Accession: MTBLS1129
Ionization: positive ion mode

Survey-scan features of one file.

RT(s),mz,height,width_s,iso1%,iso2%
239,655.631,5.7e3,2,-,-
239,516.496,5.7e3,1,-,-
239,891.118,5.2e3,2,-,-
239,651.151,6.5e4,2,92,-
239,650.666,3.6e4,2,-,-
239,860.535,2.9e4,2,136,-
239,651.903,2.4e4,2,-,-
239,521.326,2.0e4,2,-,-
239,862.853,1.8e4,1,-,-
239,521.121,1.7e4,2,-,-
239,645.654,1.7e4,2,81,-
239,525.129,1.6e4,2,-,-
239,520.533,1.1e4,2,-,-
239,513.508,9.4e3,1,-,-
239,637.391,8.8e3,2,-,-
239,626.383,8.5e3,2,-,-
239,647.394,8.0e3,1,-,-
239,515.513,5.6e3,2,-,-
239,849.505,5.6e3,1,-,-
240,649.911,6.7e4,2,98,-
240,524.724,4.6e4,3,-,-
240,358.258,4.3e4,3,21,-
240,524.527,4.0e4,2,-,-
240,652.646,3.9e4,2,-,-
240,524.930,3.8e4,2,-,-
240,523.740,3.3e4,2,-,-
240,652.397,3.2e4,2,-,-
240,523.534,2.7e4,2,-,-
240,525.521,2.6e4,2,-,-
240,525.923,2.3e4,2,-,-
240,523.937,2.1e4,2,-,-
240,645.905,2.1e4,2,-,-
240,520.333,1.7e4,2,-,-
240,521.522,1.4e4,2,-,-
240,520.131,1.3e4,1,-,-
240,653.150,9.0e3,1,-,-
240,526.300,5.5e3,1,-,-
240,533.535,7.3e4,2,-,-
240,532.543,6.3e4,2,-,-
240,533.334,5.7e4,2,-,-
240,533.733,5.2e4,2,-,-
240,875.547,5.1e4,2,-,-
240,532.345,3.9e4,2,-,-
240,661.669,3.8e4,3,-,-
240,875.879,3.7e4,2,-,-
240,532.741,3.7e4,2,-,-
240,663.398,3.5e4,2,82,-
240,530.128,3.3e4,2,-,-
240,876.864,2.7e4,2,116,-
240,656.911,2.5e4,2,-,-
240,533.932,2.2e4,2,-,-
240,529.921,2.1e4,2,-,-
240,530.326,2.0e4,1,-,-
240,876.212,1.9e4,1,-,-
240,657.160,1.9e4,1,-,-
240,862.190,1.7e4,3,50,46
240,529.338,1.6e4,2,-,-
240,522.317,1.1e4,2,-,-
240,653.877,9.9e3,1,-,-
240,653.628,8.6e3,2,76,-
240,889.885,4.3e4,2,148,-
240,673.915,3.9e4,2,-,-
240,543.533,3.7e4,2,-,-
240,667.916,3.2e4,2,-,-
240,537.940,3.1e4,2,-,-
240,538.728,2.7e4,2,-,-
240,668.169,1.8e4,2,-,-
240,688.648,1.7e4,3,-,-
240,893.521,1.3e4,2,-,-
240,648.396,1.3e4,1,-,-
240,664.634,1.1e4,2,-,-
240,538.509,7.7e3,2,-,-
240,535.105,7.5e3,1,-,-
240,524.327,7.1e3,2,-,-
241,542.538,6.8e4,2,-,-
241,543.331,6.2e4,2,-,-
241,541.551,5.5e4,2,-,-
241,541.148,5.5e4,2,-,-
241,543.132,5.2e4,2,-,-
241,674.658,4.8e4,2,-,-
241,672.674,4.8e4,2,-,-
241,674.405,4.0e4,2,-,-
241,891.537,3.8e4,2,126,-
241,544.323,2.5e4,2,-,-
241,537.740,2.4e4,2,-,-
241,757.254,1.8e4,2,-,-
241,675.893,1.6e4,2,-,-
241,659.404,1.5e4,2,-,-
241,669.159,1.5e4,3,-,-
241,675.643,1.2e4,2,-,-
241,556.118,1.1e4,2,-,-
241,533.129,1.1e4,2,-,-
241,279.094,3.5e4,1,-,-
241,919.239,6.8e4,2,150,-
241,685.665,5.6e4,2,-,-
241,551.935,5.3e4,2,-,-
241,904.559,5.1e4,2,137,-
241,552.339,4.9e4,2,-,-
241,546.746,4.0e4,2,-,-
241,689.926,3.9e4,2,-,-
241,685.414,3.8e4,2,98,-
241,684.922,3.7e4,2,-,-
241,906.212,3.6e4,2,130,-
241,550.555,3.3e4,2,-,-
241,678.921,3.2e4,2,-,-
241,547.533,2.3e4,2,-,-
241,547.935,2.3e4,2,-,-
241,552.539,2.1e4,2,-,-
241,552.919,1.9e4,2,-,-
241,670.414,1.7e4,2,-,-
241,686.896,1.7e4,2,-,-
241,680.145,1.2e4,2,-,-
241,686.644,1.2e4,2,-,-
241,677.394,9.1e3,2,-,-
242,696.670,6.7e4,1,-,-
242,694.688,6.3e4,2,-,-
242,556.545,5.5e4,2,-,-
242,559.358,5.5e4,2,-,-
242,696.419,5.2e4,2,83,-
242,695.928,5.0e4,2,-,-
242,920.889,4.9e4,2,136,-
242,556.745,3.3e4,1,-,-
242,564.152,3.2e4,2,-,-
242,562.125,2.4e4,2,-,-
242,922.542,2.1e4,2,106,-
242,691.167,1.9e4,2,-,-
242,564.926,1.7e4,2,-,-
242,681.417,1.4e4,1,-,-
242,677.143,9.1e3,2,-,-
242,933.911,7.1e4,2,156,-
242,565.346,6.4e4,2,-,-
242,568.163,6.1e4,2,-,-
242,564.354,6.1e4,2,-,-
242,935.565,6.0e4,2,127,-
242,706.932,5.5e4,2,-,-
242,564.558,5.1e4,1,-,-
242,565.549,4.7e4,2,-,-
242,700.937,4.3e4,2,-,-
242,570.930,3.5e4,2,-,-
242,557.541,3.0e4,2,-,-
242,559.551,2.7e4,2,-,-
242,701.187,2.5e4,2,-,-
242,573.729,2.5e4,2,-,-
242,708.177,2.4e4,2,-,-
242,937.216,2.3e4,2,106,-
242,571.130,2.3e4,2,-,-
242,710.161,2.2e4,2,71,-
242,570.327,2.1e4,2,-,-
242,697.653,2.1e4,1,-,-
242,572.730,1.9e4,1,-,-
242,554.139,1.9e4,2,-,-
242,701.435,1.6e4,1,-,-
242,571.523,1.5e4,1,-,-
242,938.858,1.4e4,1,142,-
242,924.186,1.4e4,2,-,-
242,692.673,1.3e4,1,-,-
242,567.325,1.3e4,1,-,-
242,688.415,1.1e4,4,-,-
242,573.951,6.1e4,1,-,-
242,573.362,5.7e4,2,-,-
242,950.239,5.5e4,2,140,-
242,574.353,5.0e4,2,-,-
242,711.945,4.2e4,2,-,-
242,570.529,4.0e4,2,-,-
242,578.154,3.4e4,2,-,-
242,719.173,2.6e4,2,98,-
242,711.692,2.5e4,1,-,-
242,708.909,2.3e4,2,-,-
242,581.535,2.1e4,1,-,-
242,721.668,2.1e4,2,-,-
242,712.916,2.1e4,1,-,-
242,579.932,2.0e4,2,-,-
242,574.727,2.0e4,2,57,-
242,708.657,2.0e4,2,84,-
242,711.412,1.2e4,2,-,-
242,943.576,1.1e4,2,-,-
243,581.762,5.4e4,2,-,-
243,572.960,5.1e4,1,-,-
243,579.748,3.2e4,2,-,-
243,952.227,3.2e4,2,-,-
243,562.945,3.1e4,2,-,-
243,719.916,2.9e4,2,57,54
243,721.421,2.8e4,2,55,-
243,722.694,2.6e4,1,119,-
243,579.133,2.2e4,2,52,-
243,582.532,2.2e4,2,-,-
243,583.533,2.0e4,2,-,-
243,575.932,1.8e4,2,-,-
243,576.129,1.7e4,1,-,-
243,728.947,7.1e4,2,-,-
243,582.166,6.5e4,2,-,-
243,583.159,6.4e4,2,-,-
243,964.918,6.0e4,2,136,-
243,729.437,5.8e4,2,98,-
243,587.758,5.4e4,2,-,-
243,722.949,5.1e4,2,-,-
243,575.155,4.8e4,1,-,-
243,588.539,4.4e4,2,-,-
243,588.136,4.4e4,2,55,-
243,575.353,3.7e4,1,-,-
243,571.750,3.3e4,2,-,-
243,966.899,3.2e4,2,-,-
243,732.171,3.0e4,2,75,-
243,730.673,2.9e4,2,71,-
243,968.548,2.7e4,2,-,-
243,587.937,2.7e4,2,-,-
243,571.951,2.6e4,1,-,-
243,732.420,2.6e4,2,-,-
243,967.227,2.3e4,2,-,-
243,588.736,2.1e4,2,-,-
243,968.880,2.0e4,1,-,-
243,492.293,1.9e4,1,-,-
243,491.637,1.8e4,2,-,-
243,977.937,7.0e4,2,159,-
243,590.974,6.9e4,2,-,-
243,596.564,6.6e4,3,-,-
243,979.589,4.8e4,2,141,-
243,585.964,4.7e4,2,-,-
243,733.953,4.4e4,2,-,-
243,597.343,4.2e4,2,-,-
243,607.563,4.0e4,1,-,-
243,607.367,3.5e4,2,-,-
243,734.205,3.1e4,1,-,-
243,607.762,3.1e4,1,-,-
243,983.226,3.1e4,2,-,-
243,743.429,3.0e4,2,-,-
243,600.142,2.9e4,2,-,-
243,499.637,2.7e4,2,-,-
243,580.755,2.7e4,2,-,-
243,981.572,2.6e4,1,-,-
243,730.922,2.5e4,2,65,-
243,597.542,2.3e4,2,-,-
243,598.943,2.3e4,1,-,-
243,592.337,2.2e4,2,-,-
243,734.927,2.2e4,2,-,-
243,584.736,1.6e4,2,-,-
243,600.766,7.2e4,2,61,-
243,739.955,7.1e4,2,-,-
243,740.447,6.8e4,2,88,-
243,591.962,6.7e4,1,-,-
243,597.158,6.4e4,2,-,-
243,596.944,4.9e4,2,-,-
243,580.557,4.6e4,2,-,-
243,507.145,4.4e4,2,-,-
243,604.570,4.1e4,2,-,-
243,754.440,3.3e4,1,-,-
243,743.182,3.2e4,2,61,-
243,595.743,3.1e4,2,-,-
243,745.215,2.8e4,1,-,-
243,596.742,2.8e4,2,-,-
243,741.928,2.7e4,2,-,-
243,754.184,2.6e4,2,-,-
243,593.742,2.3e4,1,-,-
243,498.805,2.2e4,2,-,-
243,503.646,2.2e4,1,-,-
243,741.676,2.1e4,1,110,-
243,601.144,2.1e4,2,-,-
243,745.460,2.0e4,1,-,-
243,495.971,1.7e4,2,-,-
244,600.366,7.3e4,2,-,-
244,613.376,6.4e4,2,-,-
244,992.611,6.3e4,2,164,-
244,594.773,6.1e4,2,-,-
244,751.450,6.1e4,2,104,-
244,994.267,5.0e4,2,134,-
244,744.958,5.0e4,2,-,-
244,589.358,4.8e4,2,-,-
244,506.147,3.9e4,2,-,-
244,514.308,3.7e4,2,-,-
244,506.315,3.6e4,2,-,-
244,606.347,3.1e4,2,-,-
244,605.546,2.9e4,2,-,-
244,504.304,2.9e4,1,-,-
244,752.936,2.7e4,2,-,-
244,608.950,2.6e4,2,-,-
244,606.745,2.5e4,1,-,-
244,741.197,2.4e4,2,-,-
244,753.183,2.3e4,1,-,-
244,996.247,2.3e4,1,-,-
244,602.343,2.2e4,2,-,-
244,609.946,1.8e4,2,-,-
244,498.638,1.8e4,1,-,-
244,609.573,7.2e4,2,-,-
244,513.654,6.6e4,2,-,-
244,762.457,6.0e4,2,95,-
244,608.177,5.5e4,2,-,-
244,612.383,5.4e4,2,-,-
244,598.167,5.3e4,2,-,-
244,514.651,4.7e4,2,-,-
244,603.578,4.6e4,3,-,-
244,513.484,4.6e4,2,82,-
244,510.813,4.2e4,2,-,-
244,616.756,4.2e4,2,-,-
244,608.783,4.0e4,1,-,-
244,617.757,3.7e4,2,-,-
244,598.368,3.6e4,1,-,-
244,765.194,3.1e4,1,-,-
244,614.353,2.9e4,2,-,-
244,765.444,2.7e4,2,-,-
244,756.218,2.5e4,2,-,-
244,511.810,2.5e4,2,-,-
244,602.544,1.9e4,1,-,-
244,747.434,1.7e4,1,-,-
244,521.653,7.0e4,1,49,-
244,617.976,6.6e4,1,-,-
244,618.375,6.5e4,1,-,-
244,772.975,6.4e4,2,-,-
244,622.185,6.0e4,2,-,-
244,522.646,5.4e4,2,-,-
244,773.465,4.9e4,2,116,-
244,767.468,4.8e4,6,-,-
244,515.142,4.4e4,1,67,-
244,511.645,4.1e4,2,-,-
244,510.647,4.1e4,2,-,-
244,626.562,4.0e4,2,-,-
244,515.310,3.6e4,1,58,-
244,607.171,3.6e4,2,-,-
244,520.168,3.5e4,2,-,-
244,615.156,3.1e4,2,-,-
244,623.956,2.9e4,1,-,-
244,768.450,2.5e4,2,-,-
244,776.704,2.4e4,1,-,-
244,619.757,2.2e4,2,-,-
244,513.999,2.2e4,1,-,-
244,615.353,2.0e4,1,-,-
245,520.823,7.2e4,2,110,-
245,773.712,6.7e4,2,-,-
245,518.154,6.4e4,2,-,-
245,526.320,5.4e4,3,-,-
245,621.184,5.4e4,2,-,-
245,623.758,5.3e4,2,-,-
245,517.985,5.2e4,2,71,-
245,632.363,5.2e4,2,-,-
245,527.673,5.1e4,2,-,-
245,522.486,4.2e4,1,-,-
245,623.160,3.8e4,2,56,-
245,618.957,3.8e4,2,-,-
245,776.450,3.0e4,1,-,-
245,774.214,2.9e4,1,-,-
245,518.811,2.7e4,1,149,-
245,520.008,2.7e4,1,-,-
245,768.200,2.1e4,1,-,-
245,527.511,6.6e4,2,-,-
245,529.986,6.6e4,2,-,-
245,619.381,6.3e4,2,-,-
245,525.324,5.9e4,2,107,-
245,784.719,5.8e4,2,48,-
245,783.977,5.8e4,2,81,-
245,529.816,5.6e4,2,-,-
245,632.564,4.9e4,2,-,-
245,635.367,4.8e4,2,57,-
245,524.667,4.6e4,2,-,-
245,615.974,4.5e4,2,-,-
245,533.157,4.2e4,2,100,-
245,520.655,4.1e4,3,-,-
245,634.366,3.4e4,2,-,-
245,524.504,3.2e4,1,-,-
245,631.961,3.1e4,1,-,-
245,632.764,3.0e4,1,-,-
245,758.460,2.9e4,3,-,-
245,787.462,2.6e4,1,-,-
245,538.662,2.6e4,2,-,-
245,620.155,1.7e4,1,-,-
245,533.655,7.1e4,2,-,-
245,635.988,6.9e4,2,-,-
245,532.997,6.3e4,2,-,-
245,794.985,5.9e4,2,-,-
245,532.011,5.8e4,2,-,-
245,640.969,5.5e4,2,43,-
245,624.578,5.5e4,2,-,-
245,632.162,5.4e4,2,59,-
245,534.671,4.7e4,2,91,-
245,795.970,4.5e4,2,-,-
245,520.647,4.3e4,3,-,-
245,641.368,4.2e4,2,-,-
245,788.985,3.8e4,3,-,-
245,644.169,3.2e4,2,-,-
245,641.570,3.1e4,1,-,-
245,527.146,3.1e4,1,-,-
245,640.767,3.0e4,1,-,-
245,533.302,2.6e4,2,-,-
245,534.306,2.5e4,2,-,-
246,644.795,7.1e4,1,-,-
246,542.018,7.0e4,2,80,-
246,537.154,6.8e4,2,92,-
246,539.513,6.3e4,2,-,-
246,644.392,6.1e4,2,-,-
246,805.994,5.5e4,2,-,-
246,536.012,5.5e4,2,-,-
246,543.339,5.4e4,1,-,-
246,806.485,4.7e4,2,-,-
246,806.724,4.4e4,2,-,-
246,633.587,4.2e4,2,-,-
246,806.977,4.1e4,2,-,-
246,540.811,4.1e4,1,-,-
246,525.155,3.9e4,3,-,-
246,645.370,3.7e4,1,56,-
246,650.175,3.7e4,2,-,-
246,652.980,2.7e4,2,-,-
246,637.767,2.4e4,1,-,-
